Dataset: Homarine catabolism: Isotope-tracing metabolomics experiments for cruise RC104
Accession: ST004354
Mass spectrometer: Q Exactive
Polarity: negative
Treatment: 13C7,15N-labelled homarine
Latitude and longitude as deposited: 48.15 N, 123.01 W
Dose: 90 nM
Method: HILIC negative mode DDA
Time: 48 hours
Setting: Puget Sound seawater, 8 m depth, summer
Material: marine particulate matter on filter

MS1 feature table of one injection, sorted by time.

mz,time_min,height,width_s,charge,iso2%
153.0910,1.76,9.9e4,18,-,-
61.1150,1.76,5.8e4,8,-,-
257.1543,1.76,5.0e4,18,-,-
132.8666,1.76,3.5e4,85,-,-
297.1703,1.76,3.4e4,20,-,-
265.1442,1.76,2.0e4,37,-,-
289.1290,1.76,1.8e4,20,-,-
279.0983,1.76,1.7e4,23,-,-
213.0220,1.76,1.7e4,20,-,-
319.1394,1.78,1.1e5,15,1,-
207.1019,1.78,6.1e4,15,-,-
201.1123,1.78,4.4e4,20,-,-
147.0835,1.78,3.3e4,18,-,-
285.2067,1.78,2.7e4,26,-,-
366.1997,1.78,2.3e4,29,-,-
215.1645,1.78,2.1e4,13,-,-
173.0220,1.78,1.9e4,12,-,-
289.1442,1.78,1.5e4,38,-,-
189.0912,1.78,1.5e4,12,-,-
191.1069,1.78,1.4e4,26,-,-
193.0697,1.80,7.1e4,12,-,-
295.1547,1.80,4.5e4,27,-,-
337.1653,1.80,3.5e4,29,-,-
61.0165,1.80,3.4e4,31,-,-
151.0753,1.80,2.9e4,18,-,-
131.0351,1.80,2.7e4,11,-,-
505.1921,1.80,2.1e4,20,-,-
379.1757,1.80,2.0e4,26,-,-
513.2079,1.80,1.8e4,18,-,-
263.1285,1.80,1.7e4,26,-,-
133.0508,1.82,4.2e4,18,-,-
125.8990,1.82,3.8e4,84,-,-
96.9835,1.82,1.8e4,20,-,-
61.0025,1.82,1.4e4,15,-,-
110.0428,1.82,1.3e4,56,-,-
223.1334,1.85,9.0e4,12,-,-
185.1175,1.85,4.3e4,34,-,-
363.1810,1.85,4.2e4,33,1,-
195.1019,1.85,3.4e4,19,-,-
153.0216,1.85,2.5e4,15,-,-
